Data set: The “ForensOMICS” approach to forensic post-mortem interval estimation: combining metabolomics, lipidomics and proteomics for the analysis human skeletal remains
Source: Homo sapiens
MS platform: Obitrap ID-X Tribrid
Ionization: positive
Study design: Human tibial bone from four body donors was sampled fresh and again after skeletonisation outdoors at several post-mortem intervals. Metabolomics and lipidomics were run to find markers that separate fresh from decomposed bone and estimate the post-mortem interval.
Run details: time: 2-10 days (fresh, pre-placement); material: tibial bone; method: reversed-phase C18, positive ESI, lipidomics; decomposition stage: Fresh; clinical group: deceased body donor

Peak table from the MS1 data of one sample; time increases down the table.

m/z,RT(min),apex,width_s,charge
866.098,7.96,6.7e5,18,-
815.600,7.96,6.6e5,7,-
902.627,7.96,4.6e5,5,-
438.343,7.96,4.4e5,4,-
970.744,7.96,4.3e5,6,-
537.395,7.97,6.7e5,6,-
599.503,7.97,4.1e5,6,-
815.077,7.97,4.1e5,4,-
860.663,7.98,1.4e6,25,-
967.720,7.98,1.3e6,15,-
771.641,7.98,7.0e5,8,-
592.754,7.98,5.4e5,31,-
702.501,7.98,5.2e5,24,-
899.694,7.99,1.3e6,11,-
873.679,7.99,8.1e5,6,1
1052.868,7.99,5.7e5,5,1
711.560,7.99,5.4e5,8,-
483.878,7.99,4.6e5,5,-
1012.775,7.99,4.4e5,6,-
827.679,8.00,1.1e6,8,-
928.727,8.00,6.5e5,29,-
662.572,8.00,5.3e5,6,-
622.105,8.00,5.3e5,16,-
677.550,8.00,4.0e5,4,-
772.619,8.01,1.5e6,7,-
843.674,8.01,6.8e5,18,-
898.686,8.01,6.2e5,16,-
713.612,8.01,5.1e5,9,-
803.600,8.01,4.8e5,8,-
995.830,8.01,3.9e5,8,-
770.609,8.01,3.9e5,11,-
710.556,8.02,1.3e6,10,-
900.697,8.02,8.5e5,8,-
550.419,8.02,5.4e5,20,-
686.556,8.02,4.6e5,4,-
723.597,8.02,4.4e5,14,-
701.573,8.02,4.0e5,3,-
684.577,8.03,1.2e6,11,1
942.706,8.04,8.0e5,4,-
1010.855,8.04,6.6e5,14,-
828.655,8.05,2.2e6,6,1
773.625,8.06,1.0e6,7,-
868.683,8.06,6.8e5,17,1
607.095,8.06,4.6e5,6,-
528.406,8.06,4.1e5,9,-
729.528,8.06,4.0e5,10,-
727.590,8.07,1.4e6,9,-
594.509,8.07,5.5e5,3,-
987.773,8.07,5.3e5,19,-
549.452,8.07,4.3e5,4,-
712.572,8.09,1.6e6,6,1
852.691,8.09,1.4e6,11,1
670.562,8.09,5.9e5,4,-
534.053,8.09,5.7e5,20,-
982.829,8.09,5.0e5,20,-
684.613,8.09,5.0e5,6,-
636.780,8.09,4.8e5,6,-
783.616,8.09,4.2e5,6,-
425.367,8.09,4.0e5,10,-
862.676,8.10,2.2e6,10,1
888.691,8.10,8.1e5,20,-
656.583,8.10,6.5e5,7,-
1008.842,8.11,1.2e6,13,1
906.699,8.11,6.9e5,23,-
793.065,8.11,4.7e5,13,-
717.522,8.11,4.2e5,7,-
809.632,8.11,4.2e5,5,-
800.624,8.12,2.0e6,4,1
814.075,8.12,1.9e6,9,-
806.650,8.12,1.8e6,12,1
923.693,8.12,1.5e6,18,1
762.625,8.12,1.2e6,3,-
980.814,8.12,8.7e5,12,1
640.532,8.12,6.6e5,6,-
778.547,8.12,5.9e5,17,-
1034.858,8.12,5.8e5,17,1
1013.796,8.12,5.3e5,10,-
889.694,8.12,5.2e5,12,-
432.281,8.12,5.1e5,22,-
482.369,8.12,4.8e5,79,-
696.577,8.12,4.8e5,23,-
800.560,8.12,4.7e5,26,-
865.596,8.12,4.4e5,6,-
809.668,8.12,4.3e5,9,-
738.588,8.13,2.0e6,4,1
739.628,8.13,1.7e6,12,-
952.737,8.13,1.6e6,24,-
949.713,8.13,1.3e6,20,-
790.656,8.13,1.1e6,7,-
826.638,8.13,1.1e6,7,-
897.678,8.13,1.0e6,11,-
842.671,8.13,9.8e5,15,-
1006.827,8.13,9.7e5,17,1
841.692,8.13,8.7e5,18,-
776.640,8.13,8.4e5,12,1
628.463,8.13,7.7e5,22,-
1036.873,8.13,7.5e5,7,-
754.655,8.13,4.4e5,5,-
852.652,8.13,4.3e5,7,-
791.593,8.13,4.0e5,13,-
804.635,8.14,1.5e6,11,1
736.572,8.14,5.5e5,4,-
841.616,8.14,5.0e5,15,-
965.715,8.14,4.0e5,9,-
832.666,8.15,1.3e6,7,1
917.712,8.15,1.1e6,11,-
752.559,8.15,6.8e5,4,1
714.588,8.16,8.3e5,6,1
827.641,8.16,7.8e5,9,-
743.622,8.16,6.3e5,7,-
552.535,8.17,1.9e6,5,1
534.524,8.17,1.1e6,5,1
869.687,8.17,4.5e5,6,-
711.597,8.18,1.8e6,12,-
970.748,8.19,1.1e6,10,-
548.728,8.19,7.3e5,9,-
784.582,8.19,4.9e5,4,-
773.589,8.20,6.0e5,4,1
622.540,8.21,4.1e5,4,-
951.725,8.21,2.1e6,23,-
754.616,8.21,2.0e6,5,1
956.786,8.21,1.6e6,9,1
995.757,8.21,1.6e6,7,-
712.607,8.21,1.3e6,17,1
839.678,8.21,1.3e6,18,-
781.636,8.21,1.0e6,12,-
756.535,8.21,8.2e5,15,-
914.707,8.21,6.5e5,28,-
989.782,8.21,6.2e5,21,-
756.597,8.21,5.5e5,6,1
705.012,8.21,5.4e5,32,-
820.597,8.21,5.4e5,17,-
466.411,8.21,5.3e5,19,-
378.358,8.21,5.2e5,19,-
749.038,8.21,4.9e5,13,-
983.793,8.21,4.8e5,31,1
883.743,8.21,4.6e5,4,-
880.614,8.21,4.1e5,4,-
770.550,8.22,1.3e6,4,-
908.714,8.22,1.2e6,25,-
959.809,8.22,1.1e6,10,-
452.395,8.22,1.1e6,17,-
950.721,8.22,1.1e6,27,-
907.700,8.22,9.5e5,22,-
829.659,8.22,8.7e5,3,1
698.592,8.22,8.5e5,5,1
596.505,8.22,6.4e5,6,-
1002.759,8.22,5.9e5,23,-
727.025,8.22,5.8e5,7,-
540.535,8.22,5.8e5,4,-
513.889,8.22,5.1e5,17,-
1184.845,8.22,5.0e5,13,-
607.429,8.22,5.0e5,7,-
729.599,8.22,4.5e5,7,-
1010.749,8.22,4.4e5,16,-
620.437,8.22,4.2e5,8,-
865.595,8.23,4.1e5,6,-
856.685,8.25,2.4e6,5,1
998.785,8.25,4.8e5,4,-
527.435,8.26,1.6e6,18,-
814.636,8.26,1.2e6,10,1
840.654,8.26,8.1e5,11,1
849.661,8.26,4.1e5,18,-
810.598,8.27,7.2e5,6,-
799.605,8.27,6.5e5,11,-
854.669,8.28,1.3e6,9,-
781.622,8.28,9.9e5,5,-
909.794,8.28,8.9e5,8,-
682.562,8.28,8.1e5,11,1
872.697,8.28,5.0e5,4,-
796.628,8.31,1.2e6,7,1
803.662,8.31,5.4e5,5,-
847.683,8.32,1.8e6,15,-
833.649,8.32,1.7e6,5,1
714.588,8.32,1.4e6,5,1
808.629,8.32,1.4e6,7,1
700.608,8.32,1.1e6,5,1
566.550,8.32,7.3e5,6,-
832.632,8.32,5.6e5,27,-
634.540,8.33,6.1e5,7,-
762.624,8.34,1.9e6,11,-
572.432,8.34,5.6e5,13,-
943.722,8.35,2.1e6,29,-
740.638,8.35,1.3e6,5,1
822.643,8.35,1.3e6,5,1
745.558,8.35,8.5e5,3,-
661.559,8.35,8.2e5,7,-
882.740,8.35,8.1e5,15,-
807.637,8.35,7.6e5,2,-
534.052,8.35,5.3e5,19,-
1020.769,8.35,5.0e5,21,-
482.369,8.35,4.4e5,13,-
909.756,8.35,4.1e5,4,-
684.203,8.36,1.3e6,4,1
829.615,8.36,7.4e5,14,-
933.717,8.36,6.5e5,25,-
832.703,8.36,5.4e5,4,-
841.615,8.36,4.2e5,5,-
369.352,8.38,1.8e6,5,1
660.556,8.38,1.4e6,7,-
763.627,8.38,1.2e6,10,-
550.491,8.38,7.6e5,5,-
966.724,8.38,5.9e5,10,-
574.483,8.38,5.8e5,5,-
602.515,8.38,5.7e5,4,-
883.743,8.38,5.0e5,9,-
997.771,8.38,4.9e5,19,-
1037.773,8.39,8.6e5,10,-
901.626,8.39,6.9e5,7,-
779.622,8.39,6.8e5,7,-
1184.845,8.39,5.7e5,7,-
908.750,8.39,5.5e5,7,-
744.584,8.39,4.6e5,20,-
994.753,8.40,2.3e6,7,1
1009.740,8.40,4.6e5,30,-
549.488,8.41,1.8e6,6,-
771.574,8.41,1.0e6,5,1
708.577,8.41,1.0e6,14,1
901.727,8.41,8.0e5,2,-
1155.970,8.41,5.2e5,4,-
723.596,8.41,4.7e5,13,-
800.561,8.41,4.6e5,12,-
855.629,8.41,4.3e5,4,-
970.746,8.42,1.6e6,11,-
589.480,8.42,1.5e6,5,1
716.605,8.42,7.0e5,5,1
367.337,8.42,5.5e5,13,-
592.419,8.42,5.3e5,5,-
432.281,8.42,4.6e5,10,-
856.685,8.43,2.2e6,6,1
844.666,8.43,1.8e6,4,1
722.593,8.43,8.3e5,12,-
787.601,8.43,6.9e5,6,-
932.716,8.43,6.0e5,11,-
1181.986,8.43,5.2e5,4,1
805.674,8.43,4.8e5,7,-
939.684,8.43,3.9e5,7,-
789.644,8.44,6.2e5,10,-
734.596,8.44,5.8e5,17,-
732.583,8.44,4.0e5,6,-
700.608,8.46,1.7e6,5,1
733.557,8.46,1.2e6,4,1
1140.818,8.46,4.9e5,19,-
882.700,8.47,1.9e6,5,-
883.702,8.47,1.7e6,7,1
747.569,8.47,9.5e5,9,-
778.547,8.47,6.6e5,14,-
998.821,8.47,6.1e5,17,-
873.682,8.47,5.8e5,17,-
923.637,8.47,5.2e5,21,-
900.728,8.48,1.9e6,17,-
788.642,8.48,1.3e6,9,-
593.514,8.48,9.2e5,6,1
887.733,8.48,7.6e5,13,1
548.393,8.48,6.2e5,13,-
1024.837,8.48,5.4e5,13,-
915.763,8.48,4.0e5,23,-
757.634,8.49,1.8e6,7,1
843.582,8.49,8.6e5,3,-
731.580,8.49,8.5e5,4,-
709.597,8.49,5.7e5,5,-
733.596,8.49,5.2e5,5,-
886.729,8.51,1.1e6,21,-
815.677,8.51,9.3e5,10,-
848.659,8.51,5.8e5,16,-
806.687,8.51,5.4e5,18,-
594.445,8.53,6.7e5,10,-
814.670,8.53,2.0e6,8,-
710.593,8.53,1.3e6,13,-
764.603,8.53,9.3e5,5,1
1168.849,8.53,9.2e5,9,-
787.666,8.53,9.0e5,5,-
550.555,8.53,8.3e5,5,-
926.748,8.53,7.6e5,9,-
1125.826,8.53,7.0e5,27,-
800.656,8.53,6.9e5,6,-
1052.765,8.53,6.7e5,26,-
924.139,8.53,6.3e5,36,-
735.613,8.53,6.1e5,4,-
666.639,8.53,5.7e5,4,-
1020.769,8.53,5.4e5,3,-
820.598,8.53,4.3e5,30,-
855.630,8.53,4.2e5,3,-
762.657,8.54,9.8e5,4,-
757.595,8.54,7.8e5,13,1
714.603,8.54,5.3e5,6,-
1184.845,8.54,5.0e5,21,-
563.402,8.54,4.0e5,4,-
858.600,8.55,7.2e5,7,-
874.674,8.55,4.2e5,7,-
866.098,8.56,5.2e5,10,-
810.674,8.57,2.0e6,9,-
899.695,8.57,1.4e6,19,-
686.556,8.57,9.1e5,8,-
696.650,8.57,6.4e5,5,1
761.652,8.58,2.0e6,6,-
641.511,8.58,1.8e6,5,1
934.732,8.58,1.8e6,49,-
619.529,8.58,1.5e6,5,1
737.612,8.58,1.1e6,6,-
749.612,8.58,9.7e5,5,-
1004.773,8.58,7.8e5,25,-
700.571,8.58,5.6e5,3,-
831.631,8.58,5.3e5,2,-
658.475,8.58,4.3e5,3,-
983.835,8.58,4.1e5,9,-
981.778,8.59,1.1e6,27,-
534.052,8.59,5.1e5,7,-
718.625,8.59,4.9e5,11,-
880.614,8.59,4.5e5,3,-
905.690,8.59,3.9e5,7,-
831.693,8.60,1.8e6,7,1
841.692,8.61,1.8e6,18,-
774.624,8.61,1.6e6,10,1
814.684,8.61,1.1e6,6,-
1008.842,8.61,8.2e5,18,-
865.595,8.61,4.8e5,19,-
946.153,8.61,4.4e5,3,-
853.693,8.62,9.8e5,4,-
906.699,8.62,4.0e5,9,-
548.727,8.63,5.5e5,7,-
817.615,8.63,5.4e5,14,-
717.622,8.64,1.9e6,12,-
980.773,8.64,1.5e6,36,-
843.631,8.64,1.2e6,7,1
899.767,8.64,1.2e6,9,-
923.689,8.64,4.4e5,7,-
408.333,8.64,4.1e5,5,-
817.687,8.64,4.0e5,11,-
744.650,8.65,1.0e6,10,1
854.669,8.65,9.7e5,5,-
872.743,8.65,8.6e5,7,-
977.745,8.65,5.6e5,45,-
1010.856,8.65,4.5e5,14,-
804.634,8.66,4.6e5,4,-
592.566,8.67,9.3e5,6,1
811.605,8.67,8.1e5,6,-
626.535,8.67,5.5e5,6,-
618.582,8.67,5.5e5,7,-
709.515,8.67,5.4e5,27,-
869.646,8.67,5.3e5,15,1
964.717,8.67,3.9e5,6,-
926.791,8.67,1.7e6,9,-
935.734,8.67,1.6e6,37,-
1009.846,8.67,7.4e5,15,-
982.829,8.67,6.8e5,13,-
1003.763,8.67,4.8e5,7,-
837.698,8.67,4.7e5,6,-
965.711,8.67,4.1e5,15,-
563.069,8.68,6.0e5,17,-
717.522,8.69,4.0e5,8,-
700.571,8.70,1.7e6,4,1
976.743,8.70,6.6e5,48,-
921.677,8.70,5.3e5,10,-
895.661,8.70,4.8e5,5,-
954.823,8.70,4.1e5,4,-
592.754,8.70,4.1e5,6,-
959.809,8.71,2.2e6,18,-
724.609,8.71,2.1e6,11,1
713.575,8.71,1.5e6,10,-
771.653,8.71,1.3e6,7,1
763.627,8.71,6.1e5,12,-
1002.758,8.71,5.8e5,33,-
747.612,8.71,5.1e5,7,-
644.597,8.71,4.8e5,6,-
861.704,8.71,4.8e5,7,-
1000.814,8.71,4.3e5,7,-
872.696,8.72,1.2e6,14,-
483.376,8.72,5.5e5,32,-
607.095,8.72,4.6e5,4,-
614.448,8.72,4.4e5,18,-
1007.793,8.72,4.0e5,7,-
827.679,8.73,1.5e6,7,1
987.768,8.73,4.9e5,13,-
888.691,8.74,1.3e6,9,1
662.572,8.74,7.3e5,8,1
738.588,8.75,1.6e6,5,1
791.593,8.75,5.1e5,11,-
905.694,8.75,4.9e5,5,-
914.707,8.76,1.5e6,10,1
801.621,8.76,1.2e6,6,1
731.543,8.76,8.3e5,5,-
714.586,8.78,6.8e5,4,-
958.733,8.78,5.0e5,40,-
953.742,8.79,2.4e6,31,-
929.740,8.79,1.5e6,12,-
988.779,8.79,1.2e6,20,-
996.770,8.79,1.0e6,18,1
759.573,8.79,9.0e5,5,1
853.693,8.79,8.7e5,6,-
747.613,8.79,6.6e5,6,-
757.559,8.79,5.1e5,4,-
432.281,8.79,5.0e5,24,-
563.403,8.79,4.7e5,23,-
700.607,8.79,4.3e5,3,-
425.367,8.79,4.2e5,8,-
783.652,8.80,2.1e6,6,-
929.757,8.80,1.5e6,6,-
978.757,8.80,1.3e6,29,-
836.695,8.80,1.2e6,8,-
